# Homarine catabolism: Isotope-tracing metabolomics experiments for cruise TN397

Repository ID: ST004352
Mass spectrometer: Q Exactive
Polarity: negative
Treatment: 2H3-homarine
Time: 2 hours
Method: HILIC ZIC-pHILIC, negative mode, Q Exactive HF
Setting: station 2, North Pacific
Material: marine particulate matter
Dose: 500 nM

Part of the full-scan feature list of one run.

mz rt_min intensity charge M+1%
176.0571 0.91 7.4e4 - -
176.0822 0.91 7.3e4 - -
126.0298 0.91 7.2e4 - -
68.0242 0.91 7.1e4 - -
93.0194 0.91 7.0e4 - -
178.0727 0.91 6.1e4 - -
137.0540 0.91 6.1e4 - -
176.0934 0.91 6.1e4 - -
191.0569 0.91 5.9e4 - -
139.0615 0.91 5.9e4 - -
96.0191 0.91 5.7e4 - -
85.0031 0.91 5.7e4 - -
162.0301 0.91 5.0e4 - -
160.0701 0.91 5.0e4 - -
227.1049 0.91 4.6e4 - -
189.0888 0.91 4.5e4 - -
172.0702 0.91 4.2e4 - -
164.0650 0.91 4.1e4 - -
188.0572 0.93 6.8e4 - -
61.0100 0.93 4.8e4 - -
159.0304 0.96 4.5e4 - -
112.9844 0.96 3.9e4 - -
87.0439 0.98 5.2e5 - -
238.1276 0.98 5.8e4 - -
61.0055 0.99 5.2e4 - -
213.0734 1.02 8.9e4 - -
193.0725 1.02 4.1e4 - -
117.0192 1.04 9.0e4 - -
292.1919 1.04 3.8e4 - -
281.2487 1.04 3.8e4 - -
124.0505 1.05 5.1e5 - -
93.0002 1.05 4.8e4 - -
157.0113 1.05 4.5e4 - -
115.0138 1.05 4.0e4 - -
134.0461 1.05 4.0e4 - -
61.0269 1.07 1.0e5 - -
336.3274 1.07 6.5e4 - -
84.0443 1.08 9.0e4 - -
129.0296 1.08 4.9e4 - -
215.0094 1.11 5.9e4 - -
129.0546 1.13 7.6e4 - -
61.0367 1.14 6.6e4 - -
79.9561 1.14 3.9e4 - -
98.0348 1.16 1.4e5 - -
178.0726 1.17 5.2e4 - -
473.2827 1.17 4.5e4 - -
115.0051 1.17 4.1e4 - -
76.9868 1.19 5.7e5 - -
101.0596 1.19 2.6e5 - -
61.0270 1.19 1.1e5 - -
61.0026 1.19 1.0e5 - -
61.0040 1.19 8.2e4 - -
179.0568 1.19 8.1e4 - -
151.0503 1.19 8.1e4 - -
187.0730 1.19 7.4e4 - -
211.0733 1.19 7.1e4 - -
126.0298 1.19 6.6e4 - -
230.1046 1.19 6.4e4 - -
146.0543 1.19 6.0e4 - -
85.0031 1.19 5.6e4 - -
91.0388 1.19 5.5e4 - -
137.0539 1.19 5.4e4 - -
99.0552 1.19 5.3e4 - -
178.0615 1.19 5.2e4 - -
165.0405 1.19 4.9e4 - -
141.0660 1.19 4.3e4 - -
108.0443 1.19 4.0e4 - -
132.0193 1.19 4.0e4 - -
213.0886 1.20 7.2e4 - -
241.0839 1.20 4.1e4 - -
311.1685 1.22 4.3e4 - -
401.0279 1.23 6.4e4 - -
201.0691 1.23 5.6e4 - -
61.0430 1.23 4.6e4 - -
249.1851 1.25 4.7e4 - -
273.1861 1.26 2.0e5 - -
351.0450 1.26 1.7e5 - -
365.0606 1.26 8.1e4 - -
247.1702 1.28 4.3e5 1 19
227.2014 1.28 3.3e5 1 27
301.0481 1.28 1.5e5 - -
251.2016 1.28 1.2e5 - -
337.0151 1.28 5.5e4 - -
309.1707 1.30 2.4e5 1 20
359.2229 1.30 1.4e5 - -
315.0639 1.30 1.3e5 - -
117.0194 1.30 1.0e5 - -
317.2123 1.30 9.6e4 - -
287.0325 1.30 8.3e4 - -
275.2017 1.30 6.9e4 - -
203.0933 1.30 6.7e4 - -
213.1856 1.30 5.0e4 - -
110.0712 1.30 4.6e4 - -
189.0776 1.31 2.0e5 - -
119.0603 1.31 1.4e5 - -
146.0544 1.31 7.3e4 - -
228.0887 1.31 6.5e4 - -
269.2122 1.31 6.3e4 - -
243.0997 1.31 6.0e4 - -
132.0386 1.31 5.5e4 - -
178.0614 1.31 5.3e4 - -
123.0301 1.31 5.2e4 - -
108.0444 1.31 5.1e4 - -
107.0603 1.31 4.8e4 - -
147.0555 1.31 4.4e4 - -
218.1046 1.31 4.3e4 - -
97.0508 1.31 4.3e4 - -
119.0478 1.31 4.0e4 - -
61.0102 1.31 3.8e4 - -
289.1810 1.33 2.8e5 1 20
225.1857 1.33 2.4e5 - -
148.0618 1.33 1.4e5 - -
237.0354 1.33 1.3e5 - -
80.0242 1.33 8.4e4 - -
236.1052 1.33 5.5e4 - -
251.0512 1.33 4.5e4 - -
134.0461 1.33 4.5e4 - -
124.0505 1.34 5.4e5 - -
98.0348 1.34 1.7e5 - -
94.0035 1.34 1.6e5 - -
112.0505 1.34 1.3e5 - -
223.1700 1.34 1.2e5 - -
166.0615 1.34 1.0e5 - -
239.1286 1.34 8.3e4 - -
68.0242 1.34 7.8e4 - -
193.0725 1.34 6.9e4 - -
125.0710 1.34 6.2e4 - -
353.0101 1.34 5.8e4 - -
132.0193 1.34 5.4e4 - -
205.0726 1.34 4.6e4 - -
149.0540 1.34 4.5e4 - -
90.0086 1.36 4.6e5 - -
134.0713 1.36 2.4e5 - -
121.0397 1.36 2.3e5 - -
291.1966 1.36 1.6e5 - -
185.1540 1.36 1.4e5 - -
184.0623 1.36 1.3e5 - -
158.0463 1.36 1.3e5 - -
221.1543 1.36 1.3e5 - -
225.0889 1.36 1.2e5 - -
210.0781 1.36 9.3e4 - -
146.0462 1.36 8.9e4 - -
331.1917 1.36 8.5e4 - -
174.0665 1.36 8.2e4 - -
131.0433 1.36 5.8e4 - -
267.1967 1.36 5.5e4 - -
176.0571 1.36 5.5e4 - -
215.1648 1.36 4.3e4 - -
333.2073 1.37 1.3e5 1 37
179.0706 1.37 1.2e5 - -
134.0587 1.37 9.2e4 - -
263.1653 1.37 8.3e4 - -
305.1759 1.39 9.7e4 - -
238.1274 1.39 5.3e4 - -
162.9816 1.40 3.3e5 - -
377.2336 1.40 1.5e5 - -
118.9914 1.40 1.1e5 - -
173.1176 1.42 1.5e5 - -
307.1915 1.42 6.5e4 - -
165.0913 1.43 1.1e5 - -
173.0048 1.45 8.6e4 - -
91.0388 1.45 4.6e4 - -
345.1707 1.45 4.6e4 - -
177.0913 1.47 4.2e5 - -
102.0549 1.47 1.8e5 - -
313.1449 1.47 1.7e5 - -
199.0973 1.47 8.6e4 - -
143.0352 1.47 8.4e4 - -
199.0430 1.47 8.2e4 - -
199.1334 1.47 7.5e4 - -
200.0572 1.47 6.7e4 - -
213.1494 1.47 4.4e4 - -
349.2023 1.48 6.4e4 - -
347.1867 1.48 5.9e4 - -
319.1398 1.50 5.5e5 1 17
186.0778 1.50 2.8e5 - -
225.0072 1.50 2.4e5 - -
208.9896 1.50 1.2e5 - -
351.2178 1.50 1.0e5 - -
68.0242 1.50 9.8e4 - -
204.0885 1.50 9.3e4 - -
158.0715 1.50 8.3e4 - -
117.0447 1.50 7.6e4 - -
212.1324 1.50 7.6e4 - -
119.0352 1.50 6.3e4 - -
187.0730 1.50 6.0e4 - -
93.0001 1.50 5.1e4 - -
76.0027 1.51 1.2e5 - -
210.0782 1.51 9.5e4 - -
123.9215 1.51 4.8e4 - -
110.0348 1.53 5.5e5 - -
65.9973 1.53 3.3e5 - -
177.0775 1.53 2.6e5 - -
141.0003 1.53 2.5e5 - -
175.0617 1.53 2.4e5 - -
84.0191 1.53 2.1e5 - -
179.0342 1.53 1.7e5 - -
166.0615 1.53 9.0e4 - -
173.0225 1.53 7.6e4 - -
159.1018 1.53 7.0e4 - -
